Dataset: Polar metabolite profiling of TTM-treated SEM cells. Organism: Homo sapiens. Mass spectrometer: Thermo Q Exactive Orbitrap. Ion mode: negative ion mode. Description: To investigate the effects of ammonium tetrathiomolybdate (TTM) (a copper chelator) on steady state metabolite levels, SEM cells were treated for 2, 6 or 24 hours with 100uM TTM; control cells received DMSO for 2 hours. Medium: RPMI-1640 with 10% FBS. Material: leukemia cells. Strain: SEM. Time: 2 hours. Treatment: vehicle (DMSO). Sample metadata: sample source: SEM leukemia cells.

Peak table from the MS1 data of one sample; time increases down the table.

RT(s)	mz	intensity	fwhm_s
669	322.049	2.4e5	19
669	195.029	2.1e5	9
670	363.057	2.6e6	13
670	286.919	1.2e6	59
670	423.077	1.2e6	26
670	351.056	8.5e5	36
670	241.011	5.8e5	12
670	264.044	3.3e5	12
670	268.039	3.1e5	13
670	314.051	2.6e5	37
670	174.040	1.9e5	16
671	395.083	7.7e5	26
671	152.988	3.7e5	5
671	521.058	3.4e5	23
671	312.093	2.5e5	22
671	135.039	2.2e5	7
673	557.080	4.2e5	12
673	444.077	2.6e5	16
673	438.040	2.4e5	20
673	419.083	2.2e5	10
673	225.004	2.0e5	7
674	239.040	2.6e5	23
675	303.999	1.2e6	10
675	303.083	7.8e5	14
675	360.057	5.8e5	14
675	422.038	5.7e5	12
675	402.010	3.6e5	16
675	285.072	3.2e5	10
675	425.093	2.1e5	36
676	118.993	1.4e6	9
676	304.011	3.6e5	13
676	171.066	2.7e5	56
676	146.024	2.6e5	58
676	259.984	2.4e5	12
676	162.040	2.2e5	9
677	306.939	1.7e6	10
677	135.945	9.8e5	9
677	85.999	9.7e5	10
677	118.992	6.0e5	9
677	446.953	5.7e5	16
677	116.928	4.7e5	12
677	469.063	3.3e5	15
678	206.030	1.7e6	16
678	134.046	1.4e6	13
678	368.976	1.3e6	16
678	154.942	7.3e5	10
678	326.925	6.2e5	13
678	158.014	5.6e5	13
678	319.011	4.9e5	10
678	236.970	4.3e5	10
678	156.940	3.5e5	8
678	184.985	2.9e5	19
678	364.020	2.8e5	29
678	439.072	2.7e5	24
678	281.959	1.9e5	8
680	159.010	2.7e6	10
680	101.005	1.4e6	10
680	202.004	1.2e6	10
680	144.995	8.9e5	12
680	365.016	8.3e5	24
680	219.031	5.1e5	19
680	262.949	5.0e5	8
680	76.012	3.6e5	10
680	116.035	3.1e5	23
680	100.009	2.9e5	13
680	433.062	2.7e5	28
680	270.958	2.4e5	8
681	375.037	3.8e5	43
681	333.026	3.4e5	12
681	237.004	2.3e5	16
681	314.947	2.2e5	8
682	119.003	2.3e6	17
682	116.983	1.2e6	20
682	192.981	1.1e6	13
682	109.999	1.1e6	7
682	94.004	7.5e5	7
682	349.002	7.2e5	13
682	107.036	5.4e5	8
682	74.001	4.2e5	17
682	350.965	3.5e5	10
682	118.005	3.3e5	22
682	241.217	1.9e5	11
683	260.986	7.7e5	13
683	239.004	6.0e5	16
683	247.001	4.3e5	12
683	119.034	4.0e5	14
683	385.099	3.9e5	33
683	344.008	3.8e5	15
683	199.991	2.8e5	15
683	364.032	2.7e5	22
683	303.916	2.6e5	14
683	201.981	2.5e5	275
683	143.998	2.4e5	8
684	300.036	9.3e5	16
684	140.980	6.7e5	17
684	258.025	4.0e5	29
684	359.073	3.5e5	15
684	188.020	3.1e5	27
684	403.032	3.1e5	29
684	284.041	2.3e5	16
684	383.083	2.2e5	24
684	286.056	2.2e5	20
684	346.078	2.1e5	11
684	344.062	2.1e5	12
684	141.019	2.1e5	9
684	463.071	2.0e5	12
684	216.051	1.9e5	15
685	118.995	1.8e6	8
685	201.004	1.3e6	22
685	362.992	6.8e5	133
685	136.040	2.1e5	13
686	335.073	1.5e6	15
686	322.980	2.3e5	96
688	291.016	3.4e6	19
688	293.032	1.4e6	8
688	262.024	1.2e6	36
688	290.020	8.2e5	20
688	321.027	8.0e5	5
688	257.981	7.9e5	4
688	292.037	3.2e5	30
688	138.986	2.9e5	7
689	334.046	2.0e6	20
689	343.030	1.0e6	13
689	212.020	6.5e5	18
689	292.067	6.4e5	15
689	145.050	2.9e5	62
689	157.050	2.3e5	8
689	108.004	2.2e5	12
690	439.034	6.6e5	8
690	252.998	4.9e5	18
690	348.057	4.5e5	40
690	183.004	2.4e5	8
690	189.040	2.1e5	11
690	351.018	2.1e5	11
690	143.035	1.9e5	7
691	247.007	2.7e5	14
692	345.046	1.9e6	19
692	154.014	1.2e6	14
692	417.051	3.2e5	6
692	261.061	2.8e5	13
692	268.039	2.3e5	8
692	371.083	2.1e5	8
694	147.030	3.2e6	26
694	395.027	2.2e6	14
694	100.988	1.4e6	13
694	424.041	1.3e6	9
694	407.027	9.2e5	12
694	441.049	8.3e5	16
694	381.048	7.8e5	21
694	206.960	5.7e5	14
694	352.981	5.6e5	19
694	394.031	5.4e5	14
694	301.056	5.1e5	35
694	364.051	4.4e5	35
694	353.053	3.9e5	33
694	165.033	3.7e5	18
694	450.088	3.1e5	22
694	465.068	3.0e5	34
694	495.042	2.8e5	11
694	250.028	2.5e5	20
694	303.072	2.3e5	7
694	439.020	2.1e5	9
694	314.006	2.0e5	8
694	222.972	2.0e5	13
695	250.949	3.6e6	14
695	303.999	3.2e6	11
695	426.057	1.3e6	9
695	367.032	1.0e6	15
695	396.046	7.6e5	14
695	377.016	6.3e5	12
695	307.029	6.1e5	7
695	497.058	4.2e5	7
695	380.051	3.1e5	16
695	330.923	2.6e5	9
695	158.009	2.4e5	18
695	366.036	2.4e5	14
695	237.999	2.3e5	14
695	326.051	2.3e5	16
695	264.035	2.2e5	14
695	144.030	2.0e5	21
695	481.063	2.0e5	14
696	276.072	9.0e5	18
696	338.966	5.4e5	16
696	260.009	4.2e5	19
696	308.062	3.4e5	32
696	189.004	3.4e5	37
696	227.201	3.1e5	206
696	88.981	2.8e5	5
696	207.051	2.0e5	15
696	289.000	1.9e5	14
697	216.979	2.2e6	12
697	87.009	1.2e6	28
697	200.952	1.0e6	13
697	134.975	7.2e5	14
697	443.013	5.6e5	14
697	320.957	4.2e5	9
697	144.945	3.8e5	16
697	88.994	2.9e5	12
697	333.082	2.6e5	32
697	148.033	2.4e5	15
697	260.992	2.1e5	8
698	328.927	3.1e6	14
698	397.043	2.8e6	15
698	322.971	2.7e6	14
698	290.947	2.4e6	14
698	128.968	1.5e6	18
698	261.005	1.4e6	16
698	336.057	1.2e6	34
698	418.959	1.1e6	14
698	161.026	1.1e6	12
698	178.983	8.0e5	20
698	202.941	5.3e5	23
698	215.983	4.8e5	12
698	292.945	4.6e5	9
698	173.026	3.1e5	22
698	234.030	2.7e5	9
698	349.903	2.3e5	30
699	276.004	2.1e6	13
699	203.983	1.5e6	14
699	232.014	1.1e6	16
699	617.152	5.4e5	8
699	323.006	5.2e5	9
699	166.965	2.6e5	7
699	130.965	2.6e5	9
699	440.998	2.4e5	13
699	320.994	2.0e5	6
699	212.952	2.0e5	12
699	114.019	1.9e5	13
701	221.938	3.1e6	16
701	300.913	2.9e6	14
701	226.932	2.0e6	13
701	154.947	1.4e6	15
701	245.010	1.3e6	15
701	235.026	1.3e6	14
701	149.954	1.0e6	15
701	340.981	8.9e5	18
701	388.948	5.4e5	12
701	241.994	4.9e5	13
701	410.989	4.7e5	19
701	392.976	3.4e5	12
701	588.074	3.0e5	9
701	244.014	3.0e5	13
701	243.895	2.9e5	32
701	172.990	2.8e5	9
701	160.030	2.3e5	11
701	322.010	1.9e5	9
702	131.998	1.4e6	13
702	114.984	7.3e5	13
702	186.969	5.8e5	13
702	186.965	3.4e5	22
702	230.975	2.7e5	22
702	411.039	2.5e5	16
702	310.049	2.3e5	21
702	267.014	2.2e5	12
703	88.992	1.2e6	15
703	236.041	8.1e5	13
703	89.010	6.2e5	9
703	306.925	4.5e5	18
703	88.965	4.4e5	14
703	220.930	3.8e5	13
703	292.960	3.1e5	8
703	191.036	2.5e5	19
703	216.939	2.1e5	18
704	88.985	1.9e6	5
704	310.971	5.1e5	15
704	282.956	5.0e5	16
704	88.995	3.1e5	28
704	304.011	2.4e5	20
704	362.072	2.3e5	65
704	305.061	2.0e5	8
705	376.894	1.2e6	14
705	100.988	8.4e5	7
705	494.077	3.4e5	30
705	383.063	2.3e5	32
706	110.970	9.9e5	35
706	396.970	4.4e5	21
706	105.936	3.8e5	25
706	437.093	2.7e5	20
706	115.920	2.2e5	9
706	303.072	2.0e5	33
706	169.087	1.9e5	406
708	115.003	1.7e6	6
708	209.975	8.9e5	28
708	594.925	7.9e5	16
708	288.036	5.6e5	20
708	109.040	3.0e5	13
709	200.965	1.2e6	36
709	321.007	7.1e5	25
709	504.928	6.9e5	21
709	134.047	3.3e5	55
709	231.050	3.1e5	27
709	246.061	2.9e5	29
709	88.004	2.7e5	92
709	86.025	2.1e5	49
709	187.097	2.0e5	183
710	402.994	6.2e5	22
710	251.961	5.7e5	12
710	392.083	3.1e5	19
710	259.984	1.9e5	16
711	425.093	6.1e5	16
711	243.050	3.5e5	34
712	233.049	9.2e5	18
712	363.093	4.4e5	16
712	170.993	3.6e5	12
712	264.035	3.3e5	20
713	138.970	1.2e6	13
713	442.016	5.4e5	20
713	261.061	2.3e5	30
713	211.971	2.2e5	19
713	140.983	2.1e5	23
713	436.073	1.9e5	12
713	269.041	1.9e5	26
715	323.042	4.1e5	25
716	312.007	6.6e5	40
716	289.949	3.2e5	29
716	207.051	2.3e5	15
717	278.051	1.0e6	21
717	235.009	3.6e5	26
718	251.040	1.9e6	23
718	96.960	1.9e6	13
718	214.035	8.2e5	19
718	336.093	3.6e5	16
718	118.942	3.3e5	9
718	281.996	3.0e5	42
718	322.077	2.7e5	16
718	103.040	2.2e5	36
719	271.009	3.2e6	18
719	288.949	2.4e6	31
719	318.046	1.5e6	19
719	380.083	1.4e6	15
719	198.004	1.2e6	41
719	282.993	9.2e5	73
719	311.004	6.7e5	16
719	71.014	3.2e5	42
719	142.014	2.7e5	21
719	208.937	2.7e5	15
719	246.025	2.7e5	21
719	370.077	2.1e5	29
720	174.040	7.6e5	15
720	186.004	5.4e5	21
720	274.056	4.4e5	18
720	216.909	2.4e5	7
720	327.056	2.3e5	16
720	275.022	2.1e5	18
720	185.082	2.1e5	239
720	316.067	1.9e5	38
722	287.004	3.6e5	15
723	287.953	7.4e5	32
723	234.025	6.6e5	19
723	270.938	6.1e5	39
723	297.046	2.8e5	70
723	183.012	2.1e5	24
723	154.942	2.0e5	20
723	319.049	1.9e5	12
724	106.996	3.1e6	25
724	173.009	2.4e6	20
724	131.035	1.4e6	16
724	246.990	7.5e5	13
724	366.927	4.9e5	31
724	189.040	3.9e5	31
724	503.945	3.0e5	18
724	270.010	2.7e5	14
724	312.942	2.3e5	21
724	228.014	2.2e5	39
724	124.040	1.9e5	181
725	481.976	2.5e6	21
725	184.025	9.9e5	59
725	367.051	7.3e5	38
725	160.061	4.6e5	12
725	328.013	2.3e5	13
725	256.046	2.0e5	88
726	338.988	1.0e6	28
726	247.045	6.9e5	47
726	226.035	3.4e5	34
726	142.051	2.3e5	29
727	244.046	3.3e6	14
727	137.035	1.9e5	12
729	366.067	7.6e5	16
729	251.469	3.3e5	27
729	329.062	2.7e5	18
729	334.040	2.2e5	15
730	110.024	5.5e5	39
730	206.055	2.4e5	13
730	191.027	2.2e5	18
731	360.970	3.0e5	55
731	210.004	2.5e5	22
732	111.008	2.1e6	28
732	421.062	1.1e6	38
732	193.023	6.2e5	24
732	191.028	3.4e5	17
732	604.068	2.3e5	15
732	90.971	2.0e5	15
733	296.025	5.0e5	20
733	507.079	4.3e5	19
733	109.040	2.3e5	20
735	310.988	4.5e5	24
735	388.965	2.3e5	18
736	235.045	2.6e6	19
736	197.009	2.4e6	18
736	157.014	1.1e6	20
